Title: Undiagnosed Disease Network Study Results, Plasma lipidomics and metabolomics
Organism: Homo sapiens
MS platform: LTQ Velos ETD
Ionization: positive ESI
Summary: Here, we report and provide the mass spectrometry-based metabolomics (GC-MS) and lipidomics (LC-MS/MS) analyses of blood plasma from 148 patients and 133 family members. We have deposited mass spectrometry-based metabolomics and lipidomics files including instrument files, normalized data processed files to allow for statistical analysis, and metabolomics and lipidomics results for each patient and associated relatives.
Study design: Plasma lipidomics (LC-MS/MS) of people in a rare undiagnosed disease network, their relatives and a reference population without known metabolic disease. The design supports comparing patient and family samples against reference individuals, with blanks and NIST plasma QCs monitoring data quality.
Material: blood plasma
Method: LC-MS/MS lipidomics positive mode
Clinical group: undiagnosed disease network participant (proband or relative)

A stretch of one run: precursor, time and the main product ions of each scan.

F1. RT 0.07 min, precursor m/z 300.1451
[74.107, 9]|[105.915, 8]|[140.976, 12]
[170.090, 5]|[198.077, 11]|[202.202, 7]
[209.096, 11]|[212.212, 10]|[228.254, 7]
[238.943, 6]|[241.264, 6]|[255.181, 5]
[256.276, 5]|[265.213, 14]|[268.061, 6]
[281.299, 8]|[282.183, 53]|[283.204, 100]

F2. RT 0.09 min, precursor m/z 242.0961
[80.910, 26]|[111.081, 15]|[123.108, 10]
[129.940, 45]|[141.025, 13]|[156.805, 12]
[167.070, 18]|[181.062, 64]|[181.989, 38]
[182.887, 30]|[196.246, 24]|[200.147, 18]
[207.073, 38]|[207.985, 23]|[211.109, 18]
[223.255, 17]|[224.128, 100]|[225.100, 80]

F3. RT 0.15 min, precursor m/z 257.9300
[104.056, 24]|[109.093, 6]|[113.008, 6]
[121.117, 6]|[123.042, 19]|[140.075, 7]
[153.122, 13]|[170.113, 17]|[186.209, 7]
[195.030, 5]|[197.118, 7]|[198.128, 31]
[202.167, 14]|[215.209, 12]|[229.180, 9]
[239.094, 17]|[240.145, 100]|[241.197, 56]

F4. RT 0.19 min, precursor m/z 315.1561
[181.058, 11]|[201.165, 11]|[209.038, 10]
[211.168, 19]|[212.238, 31]|[216.821, 12]
[230.112, 10]|[231.229, 23]|[240.235, 11]
[242.069, 10]|[255.128, 34]|[256.211, 30]
[257.128, 65]|[258.290, 13]|[274.229, 11]
[279.136, 53]|[287.019, 36]|[296.792, 100]

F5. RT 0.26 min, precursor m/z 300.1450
[99.095, 9]|[118.948, 7]|[122.081, 6]
[127.955, 9]|[138.023, 11]|[172.823, 5]
[174.937, 12]|[205.137, 8]|[207.029, 5]
[211.751, 5]|[229.251, 7]|[240.115, 17]
[240.954, 9]|[253.907, 14]|[256.874, 5]
[269.268, 5]|[282.197, 61]|[283.164, 100]

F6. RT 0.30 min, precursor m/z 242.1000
[106.020, 4]|[156.873, 18]|[165.107, 10]
[168.919, 6]|[172.069, 10]|[180.102, 9]
[182.124, 45]|[184.095, 8]|[187.112, 12]
[198.822, 5]|[199.990, 40]|[200.932, 9]
[207.139, 25]|[210.847, 6]|[214.100, 21]
[222.793, 13]|[224.168, 100]|[225.111, 9]

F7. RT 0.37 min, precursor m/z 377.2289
[111.125, 14]|[128.953, 23]|[144.063, 24]
[177.092, 13]|[202.808, 14]|[249.187, 15]
[256.891, 48]|[260.863, 60]|[278.851, 91]
[292.877, 32]|[296.864, 100]|[316.819, 35]
[340.829, 35]|[358.839, 26]|[361.423, 15]

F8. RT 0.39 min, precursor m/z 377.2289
[133.105, 4]|[267.308, 5]|[279.074, 19]
[291.984, 13]|[293.107, 13]|[316.925, 13]
[317.879, 13]|[319.036, 14]|[329.329, 4]
[333.280, 7]|[335.207, 8]|[336.253, 9]
[341.143, 7]|[345.221, 6]|[350.128, 7]
[358.865, 100]|[360.233, 33]|[361.065, 6]

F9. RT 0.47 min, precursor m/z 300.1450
[74.001, 12]|[155.172, 34]|[168.059, 7]
[176.186, 4]|[182.137, 8]|[184.121, 11]
[199.053, 9]|[208.922, 6]|[212.084, 11]
[229.169, 7]|[240.121, 4]|[241.121, 7]
[242.031, 17]|[258.935, 4]|[265.024, 4]
[272.257, 8]|[282.252, 39]|[283.069, 100]

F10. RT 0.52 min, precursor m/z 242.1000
[81.056, 33]|[105.965, 6]|[113.078, 8]
[123.149, 5]|[129.090, 6]|[165.098, 11]
[167.044, 6]|[169.089, 6]|[170.060, 4]
[172.145, 6]|[180.212, 5]|[181.890, 21]
[186.089, 4]|[196.025, 24]|[210.916, 11]
[224.099, 100]|[225.110, 47]|[237.025, 5]

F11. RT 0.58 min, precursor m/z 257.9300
[98.133, 6]|[105.088, 7]|[145.017, 19]
[156.167, 21]|[157.906, 4]|[170.131, 10]
[195.996, 4]|[198.078, 29]|[198.883, 4]
[200.068, 11]|[214.964, 5]|[216.247, 15]
[217.133, 4]|[223.152, 13]|[226.259, 13]
[233.799, 10]|[240.216, 100]|[241.176, 39]

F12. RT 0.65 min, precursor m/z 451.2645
[265.107, 9]|[331.178, 9]|[338.335, 11]
[343.159, 12]|[347.265, 9]|[352.941, 12]
[365.986, 12]|[367.015, 17]|[368.967, 30]
[387.862, 14]|[393.039, 13]|[405.282, 11]
[406.915, 21]|[410.800, 9]|[415.251, 12]
[423.698, 18]|[432.982, 100]|[433.826, 14]

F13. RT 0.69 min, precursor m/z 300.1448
[85.071, 5]|[135.158, 6]|[138.085, 5]
[185.063, 7]|[200.251, 25]|[213.181, 5]
[215.001, 8]|[225.167, 9]|[240.053, 16]
[240.993, 25]|[256.256, 14]|[258.090, 11]
[264.005, 11]|[268.289, 12]|[278.068, 21]
[282.110, 46]|[283.113, 100]|[284.063, 6]

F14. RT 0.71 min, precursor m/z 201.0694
[111.138, 16]|[140.861, 19]|[142.028, 26]
[145.175, 12]|[159.164, 4]|[159.998, 100]
[183.049, 85]|[184.029, 4]

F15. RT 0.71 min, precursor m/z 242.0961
[106.065, 1]|[196.079, 1]|[201.069, 2]
[242.096, 100]

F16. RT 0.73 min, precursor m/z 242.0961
[111.027, 14]|[139.118, 6]|[141.169, 11]
[145.935, 11]|[152.918, 20]|[156.903, 4]
[167.121, 9]|[169.187, 15]|[182.176, 33]
[184.173, 15]|[196.088, 14]|[198.132, 15]
[200.985, 14]|[207.899, 8]|[213.102, 18]
[213.934, 9]|[224.135, 100]|[225.152, 68]

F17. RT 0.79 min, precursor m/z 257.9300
[75.977, 14]|[88.015, 29]|[123.980, 19]
[129.119, 22]|[142.109, 22]|[157.194, 20]
[172.150, 22]|[183.192, 13]|[187.999, 10]
[197.823, 86]|[199.025, 45]|[208.132, 51]
[212.166, 32]|[216.193, 100]|[217.031, 20]
[222.150, 13]|[239.275, 32]|[241.153, 81]

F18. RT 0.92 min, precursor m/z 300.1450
[99.030, 5]|[117.092, 4]|[159.984, 2]
[165.059, 6]|[168.148, 11]|[179.952, 2]
[200.229, 5]|[215.196, 2]|[228.093, 3]
[241.037, 9]|[254.213, 6]|[256.099, 3]
[264.283, 6]|[268.059, 3]|[282.265, 40]
[283.173, 100]|[291.692, 5]

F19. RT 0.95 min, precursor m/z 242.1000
[106.065, 1]|[201.069, 1]|[242.096, 100]

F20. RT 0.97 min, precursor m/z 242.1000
[86.095, 9]|[116.009, 6]|[126.004, 5]
[127.010, 7]|[135.016, 16]|[138.100, 10]
[142.117, 5]|[143.937, 8]|[153.185, 15]
[155.918, 14]|[156.936, 11]|[181.104, 8]
[182.070, 52]|[214.140, 11]|[223.274, 15]
[224.264, 100]|[225.163, 9]|[226.181, 7]

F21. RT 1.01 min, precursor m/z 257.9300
[75.083, 7]|[116.004, 14]|[123.147, 8]
[128.127, 5]|[135.107, 5]|[153.151, 12]
[154.147, 5]|[156.119, 26]|[163.123, 5]
[183.114, 3]|[187.967, 8]|[198.184, 10]
[212.206, 4]|[212.893, 8]|[231.164, 5]
[239.016, 7]|[240.233, 62]|[241.094, 100]

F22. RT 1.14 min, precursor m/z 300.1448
[99.036, 3]|[165.110, 4]|[195.088, 6]
[202.161, 4]|[226.178, 4]|[232.102, 8]
[236.180, 9]|[238.969, 3]|[240.236, 29]
[240.878, 11]|[255.880, 4]|[258.891, 17]
[264.165, 6]|[265.013, 5]|[268.212, 6]
[269.983, 3]|[282.171, 77]|[283.095, 100]

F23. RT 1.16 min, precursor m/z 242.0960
[106.065, 1]|[201.069, 1]|[214.089, 1]
[242.096, 100]

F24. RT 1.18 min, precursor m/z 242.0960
[85.999, 7]|[111.003, 9]|[124.030, 9]
[127.091, 7]|[141.923, 7]|[143.099, 6]
[152.091, 20]|[166.061, 7]|[182.086, 23]
[183.178, 10]|[184.040, 38]|[196.056, 5]
[196.935, 8]|[199.116, 5]|[200.176, 27]
[214.132, 21]|[224.102, 100]|[225.173, 12]

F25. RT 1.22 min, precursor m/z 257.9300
[87.958, 17]|[148.165, 11]|[157.059, 8]
[160.209, 34]|[168.203, 6]|[170.123, 12]
[172.016, 18]|[197.073, 26]|[199.253, 20]
[201.120, 18]|[213.024, 6]|[214.077, 6]
[222.176, 6]|[224.177, 6]|[226.130, 6]
[239.276, 19]|[240.189, 100]|[241.115, 85]

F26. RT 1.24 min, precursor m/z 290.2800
[126.963, 17]|[129.045, 7]|[169.122, 14]
[186.972, 5]|[211.229, 7]|[221.114, 4]
[227.040, 19]|[231.177, 3]|[241.284, 4]
[242.063, 4]|[245.010, 7]|[246.981, 10]
[248.274, 18]|[248.996, 10]|[259.321, 5]
[262.205, 6]|[271.972, 21]|[273.067, 100]

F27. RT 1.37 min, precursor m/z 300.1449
[123.967, 11]|[136.869, 12]|[194.931, 7]
[196.237, 7]|[202.018, 5]|[213.268, 7]
[230.265, 6]|[239.090, 15]|[241.034, 23]
[242.024, 10]|[254.185, 9]|[256.021, 5]
[258.180, 9]|[264.129, 8]|[268.135, 10]
[280.125, 8]|[282.237, 91]|[283.005, 100]

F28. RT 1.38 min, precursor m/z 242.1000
[106.065, 1]|[201.069, 1]|[242.096, 100]

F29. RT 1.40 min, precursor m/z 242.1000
[81.014, 5]|[85.121, 11]|[123.068, 9]
[139.080, 5]|[154.026, 10]|[156.883, 6]
[165.019, 22]|[168.090, 20]|[182.092, 58]
[182.897, 4]|[197.184, 5]|[200.199, 34]
[200.930, 10]|[205.148, 18]|[210.118, 9]
[215.244, 4]|[224.134, 100]|[224.994, 54]

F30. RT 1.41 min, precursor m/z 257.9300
[98.975, 43]|[156.175, 18]|[186.057, 21]
[214.955, 16]|[257.933, 100]

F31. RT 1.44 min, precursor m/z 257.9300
[117.046, 4]|[144.191, 3]|[170.075, 8]
[172.003, 10]|[181.211, 5]|[182.148, 7]
[185.854, 4]|[196.956, 13]|[198.107, 30]
[201.103, 5]|[215.096, 34]|[216.102, 11]
[223.203, 12]|[228.057, 11]|[229.168, 7]
[240.116, 100]|[241.137, 29]|[249.069, 12]

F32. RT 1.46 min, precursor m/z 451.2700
[153.092, 12]|[179.089, 9]|[229.085, 13]
[239.103, 12]|[310.119, 7]|[353.042, 22]
[364.353, 9]|[366.164, 29]|[366.978, 15]
[391.113, 33]|[392.203, 13]|[393.156, 18]
[411.062, 8]|[428.186, 10]|[433.024, 100]
[433.757, 41]|[434.372, 17]|[442.496, 41]

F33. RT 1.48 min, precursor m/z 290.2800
[110.956, 3]|[128.917, 4]|[205.184, 2]
[226.770, 8]|[231.211, 9]|[272.246, 12]
[273.150, 100]

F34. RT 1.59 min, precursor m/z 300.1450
[102.859, 5]|[156.117, 6]|[191.002, 10]
[200.161, 6]|[210.247, 5]|[214.985, 13]
[230.194, 9]|[239.930, 32]|[241.043, 9]
[243.085, 10]|[247.184, 6]|[248.025, 17]
[254.287, 27]|[264.178, 7]|[272.106, 6]
[282.218, 48]|[283.192, 100]|[283.798, 13]

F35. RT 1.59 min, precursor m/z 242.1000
[106.065, 1]|[201.069, 1]|[242.096, 100]

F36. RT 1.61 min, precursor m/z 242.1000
[127.094, 9]|[129.088, 8]|[136.091, 8]
[139.121, 7]|[142.179, 15]|[153.078, 14]
[158.184, 13]|[166.046, 12]|[178.915, 18]
[182.004, 8]|[183.946, 12]|[196.090, 10]
[197.181, 7]|[200.176, 16]|[201.009, 15]
[209.926, 9]|[224.160, 100]|[225.144, 61]

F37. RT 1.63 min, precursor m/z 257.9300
[98.975, 45]|[156.176, 17]|[186.059, 26]
[214.955, 25]|[238.882, 16]|[257.933, 100]

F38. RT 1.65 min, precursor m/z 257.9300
[112.933, 16]|[123.112, 18]|[127.994, 4]
[129.011, 8]|[139.081, 13]|[160.035, 10]
[170.197, 16]|[181.218, 7]|[186.099, 16]
[199.118, 6]|[202.085, 8]|[214.952, 10]
[220.213, 8]|[223.202, 25]|[228.949, 20]
[239.192, 49]|[240.169, 96]|[241.188, 100]

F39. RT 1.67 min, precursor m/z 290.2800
[168.937, 16]|[189.925, 3]|[196.938, 5]
[204.108, 11]|[204.962, 6]|[205.934, 3]
[207.177, 4]|[227.005, 27]|[229.957, 11]
[231.147, 3]|[232.207, 7]|[246.961, 3]
[248.186, 15]|[272.212, 18]|[273.185, 100]
[273.952, 7]

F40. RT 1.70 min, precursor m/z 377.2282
[108.990, 8]|[127.146, 9]|[144.063, 21]
[224.254, 9]|[238.743, 9]|[240.920, 8]
[256.893, 35]|[260.863, 59]|[274.892, 9]
[278.851, 98]|[278.880, 22]|[296.864, 100]
[316.820, 41]|[316.902, 13]|[318.865, 9]
[334.828, 19]|[340.826, 37]|[358.832, 13]

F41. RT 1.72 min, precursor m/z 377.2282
[210.917, 5]|[212.977, 4]|[229.137, 6]
[234.095, 6]|[261.050, 4]|[278.923, 15]
[280.135, 4]|[293.112, 4]|[316.874, 50]
[319.887, 5]|[329.252, 4]|[333.019, 4]
[335.216, 8]|[337.122, 5]|[350.039, 13]
[358.901, 100]|[360.014, 15]|[361.151, 4]

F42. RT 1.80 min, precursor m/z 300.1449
[114.018, 6]|[138.085, 7]|[153.955, 5]
[163.023, 4]|[167.122, 13]|[168.197, 4]
[186.122, 4]|[215.002, 10]|[225.951, 14]
[227.142, 5]|[241.044, 24]|[244.047, 7]
[254.219, 9]|[257.313, 9]|[258.099, 7]
[264.092, 5]|[282.269, 91]|[283.222, 100]

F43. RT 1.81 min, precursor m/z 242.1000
[106.065, 1]|[201.069, 1]|[242.096, 100]

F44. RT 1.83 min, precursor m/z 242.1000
[110.996, 21]|[112.044, 9]|[127.102, 20]
[141.883, 10]|[156.060, 21]|[172.087, 10]
[180.041, 8]|[182.055, 48]|[186.072, 13]
[194.174, 10]|[195.839, 24]|[196.900, 11]
[199.010, 17]|[200.003, 16]|[209.850, 17]
[214.128, 27]|[224.116, 100]|[225.179, 42]

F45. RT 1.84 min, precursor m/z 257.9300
[98.975, 31]|[142.160, 14]|[156.175, 20]
[172.944, 12]|[186.059, 18]|[214.954, 22]
[257.933, 100]

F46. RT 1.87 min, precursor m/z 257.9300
[71.065, 10]|[89.091, 7]|[117.079, 6]
[141.182, 6]|[151.924, 5]|[154.039, 12]
[167.147, 6]|[170.174, 16]|[178.155, 10]
[197.944, 13]|[199.177, 23]|[200.159, 18]
[201.114, 6]|[214.953, 9]|[216.059, 14]
[239.109, 11]|[240.181, 100]|[241.219, 32]

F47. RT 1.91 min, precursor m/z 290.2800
[97.079, 3]|[113.950, 5]|[122.958, 6]
[124.096, 5]|[128.934, 3]|[167.121, 3]
[169.057, 4]|[172.145, 2]|[227.211, 21]
[230.107, 5]|[231.760, 9]|[246.137, 3]
[248.026, 6]|[273.215, 100]

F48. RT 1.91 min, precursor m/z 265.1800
[100.075, 5]|[107.966, 6]|[124.086, 8]
[165.113, 17]|[180.895, 8]|[180.903, 7]
[185.849, 4]|[195.129, 4]|[198.906, 11]
[206.140, 100]|[207.124, 88]|[247.167, 4]
[247.243, 4]

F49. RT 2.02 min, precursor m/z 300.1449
[110.012, 5]|[114.093, 4]|[155.004, 6]
[164.941, 5]|[191.226, 11]|[200.024, 5]
[224.062, 5]|[236.143, 6]|[238.032, 10]
[240.136, 49]|[241.082, 21]|[242.046, 4]
[258.193, 13]|[264.089, 12]|[264.987, 8]
[268.099, 29]|[282.251, 81]|[283.139, 100]

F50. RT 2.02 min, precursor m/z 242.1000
[106.065, 1]|[171.113, 1]|[242.096, 100]

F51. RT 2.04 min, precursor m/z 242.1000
[73.089, 3]|[114.073, 3]|[120.942, 4]
[123.143, 10]|[132.071, 3]|[145.151, 8]
[181.089, 22]|[182.130, 14]|[183.059, 8]
[184.188, 4]|[196.203, 7]|[199.155, 3]
[200.119, 6]|[201.130, 10]|[214.160, 15]
[223.067, 10]|[224.186, 100]|[234.148, 5]

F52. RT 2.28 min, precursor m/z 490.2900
[455.251, 6]|[473.215, 100]|[481.122, 38]
[481.770, 10]

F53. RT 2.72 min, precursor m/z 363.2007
[104.993, 20]|[127.114, 11]|[128.953, 18]
[193.096, 14]|[215.078, 24]|[259.112, 13]
[303.142, 100]|[331.157, 15]|[345.212, 13]

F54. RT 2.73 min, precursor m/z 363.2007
[109.103, 8]|[193.072, 100]|[215.006, 19]
[221.928, 27]|[251.179, 8]|[253.008, 11]
[265.305, 11]|[267.199, 7]|[281.071, 16]
[285.252, 13]|[289.123, 9]|[297.156, 11]
[303.080, 100]|[309.192, 26]|[321.017, 7]
[327.256, 49]|[345.171, 35]|[346.208, 7]

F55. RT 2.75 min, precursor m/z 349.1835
[107.084, 5]|[158.981, 20]|[161.920, 5]
[210.134, 8]|[227.133, 5]|[229.906, 9]
[233.034, 44]|[266.949, 16]|[290.153, 6]
[296.368, 10]|[303.146, 5]|[305.025, 5]
[317.189, 13]|[331.058, 25]|[332.065, 4]
[341.333, 10]|[342.266, 4]|[349.179, 100]

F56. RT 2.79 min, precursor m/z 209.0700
[128.954, 45]|[135.081, 12]|[179.938, 2]
[191.090, 16]|[192.096, 18]|[209.069, 100]

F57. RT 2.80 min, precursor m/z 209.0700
[103.027, 6]|[128.975, 14]|[133.008, 7]
[135.031, 15]|[137.174, 3]|[149.017, 14]
[163.087, 11]|[167.081, 12]|[191.039, 99]
[192.125, 100]

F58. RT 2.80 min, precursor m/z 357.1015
[123.042, 7]|[128.954, 54]|[131.070, 6]
[133.086, 15]|[137.058, 7]|[144.928, 14]
[164.921, 16]|[186.912, 100]|[193.095, 89]
[197.079, 8]|[209.079, 19]|[215.077, 28]
[225.055, 6]|[234.917, 10]|[274.911, 34]
[275.084, 5]|[283.115, 8]|[329.055, 5]

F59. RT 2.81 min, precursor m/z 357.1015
[136.965, 5]|[186.831, 14]|[193.024, 73]
[197.076, 5]|[209.179, 10]|[214.964, 3]
[225.074, 7]|[265.210, 5]|[267.157, 4]
[269.151, 8]|[274.957, 14]|[283.162, 10]
[297.091, 11]|[299.197, 3]|[339.145, 14]
[340.250, 16]|[348.672, 100]|[349.379, 3]

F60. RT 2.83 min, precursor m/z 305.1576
[154.957, 14]|[164.097, 5]|[184.923, 19]
[193.037, 9]|[203.221, 12]|[208.831, 5]
[213.139, 14]|[223.100, 46]|[231.027, 79]
[245.005, 14]|[247.148, 7]|[249.216, 8]
[259.243, 100]|[269.192, 4]|[270.174, 5]
[273.081, 10]|[287.205, 19]|[288.343, 4]

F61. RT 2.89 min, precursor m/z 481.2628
[102.068, 1]|[103.039, 1]|[124.081, 1]
[128.953, 3]|[131.070, 1]|[133.086, 5]
[177.112, 2]|[181.026, 9]|[189.031, 6]
[195.042, 1]|[245.094, 14]|[301.156, 1]
[340.882, 1]|[369.051, 4]|[398.841, 1]
[425.113, 27]|[440.830, 1]|[481.262, 100]

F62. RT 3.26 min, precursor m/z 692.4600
[177.049, 9]|[221.016, 11]|[278.730, 7]
[309.084, 7]|[322.719, 6]|[525.090, 8]
[569.138, 8]|[576.155, 8]|[591.228, 62]
[605.641, 13]|[620.335, 71]|[621.114, 6]
[634.858, 47]|[643.654, 11]|[649.451, 100]
[661.983, 8]|[675.344, 47]|[683.899, 40]

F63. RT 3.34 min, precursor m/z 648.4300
[177.096, 6]|[221.011, 9]|[265.025, 6]
[335.035, 5]|[532.233, 4]|[547.072, 23]
[547.745, 5]|[561.589, 8]|[576.176, 36]
[576.817, 18]|[590.771, 26]|[599.699, 11]
[605.410, 100]|[613.514, 5]|[628.185, 5]
[631.248, 68]|[636.823, 8]|[639.774, 32]

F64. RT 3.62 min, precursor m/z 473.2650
[221.279, 4]|[230.148, 3]|[251.907, 4]
[372.729, 4]|[415.240, 6]|[419.985, 13]
[423.935, 6]|[429.311, 35]|[430.345, 5]
[437.167, 4]|[455.268, 40]|[456.235, 22]
[461.020, 12]|[461.758, 12]|[463.970, 100]
[464.775, 12]|[466.708, 24]|[467.434, 3]

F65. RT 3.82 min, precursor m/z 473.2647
[207.858, 11]|[243.161, 10]|[329.670, 9]
[348.758, 13]|[362.716, 9]|[391.947, 13]
[409.070, 10]|[413.173, 11]|[414.089, 14]
[415.145, 36]|[429.424, 24]|[432.521, 62]
[433.290, 23]|[437.083, 55]|[455.236, 39]
[461.413, 34]|[463.991, 100]|[466.696, 54]

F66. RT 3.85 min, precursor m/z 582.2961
[133.086, 13]|[165.031, 4]|[177.111, 3]
[181.027, 3]|[195.042, 49]|[245.093, 3]
[313.120, 6]|[369.183, 19]|[383.068, 2]
[439.129, 84]|[495.191, 100]

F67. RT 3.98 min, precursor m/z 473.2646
[177.103, 13]|[285.334, 33]|[293.134, 11]
[353.800, 24]|[359.188, 15]|[372.192, 15]
[385.218, 14]|[408.905, 29]|[413.076, 17]
[414.961, 82]|[417.409, 23]|[426.441, 14]
[432.522, 19]|[436.856, 30]|[438.224, 17]
[441.196, 11]|[455.331, 49]|[464.176, 100]

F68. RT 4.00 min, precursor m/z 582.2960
[133.086, 5]|[165.031, 3]|[177.113, 2]
[195.042, 39]|[245.095, 2]|[313.120, 5]
[369.183, 14]|[383.068, 2]|[439.128, 79]
[495.191, 100]

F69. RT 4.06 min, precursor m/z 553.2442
[466.720, 2]|[495.152, 100]|[509.531, 12]
[513.839, 17]|[544.617, 3]

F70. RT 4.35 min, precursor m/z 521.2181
[236.846, 18]|[264.258, 25]|[391.856, 38]
[413.882, 24]|[421.305, 15]|[428.683, 100]
[453.253, 12]|[458.938, 14]|[463.311, 32]
[474.552, 13]|[477.511, 12]|[486.280, 13]
[502.394, 82]|[503.309, 70]|[504.227, 63]
[509.787, 15]|[512.054, 32]|[512.729, 18]

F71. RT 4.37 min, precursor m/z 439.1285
[164.900, 3]|[178.982, 2]|[194.963, 67]
[259.078, 2]|[283.093, 7]|[313.054, 100]
[382.976, 35]|[421.174, 2]

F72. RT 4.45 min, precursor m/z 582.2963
[165.031, 4]|[195.042, 42]|[245.094, 3]
[313.120, 5]|[369.183, 11]|[383.066, 3]
[439.129, 75]|[495.191, 100]

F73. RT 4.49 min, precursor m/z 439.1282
[164.938, 5]|[178.997, 2]|[194.971, 100]
[259.180, 3]|[283.061, 7]|[313.105, 93]
[383.015, 46]

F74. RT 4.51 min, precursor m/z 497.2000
[127.016, 9]|[165.031, 10]|[181.026, 24]
[182.030, 8]|[195.042, 77]|[196.045, 34]
[197.046, 19]|[284.113, 12]|[313.121, 19]
[314.124, 33]|[315.126, 15]|[369.183, 16]
[370.187, 65]|[371.189, 37]|[439.129, 20]
[440.132, 100]|[441.135, 78]|[497.197, 64]
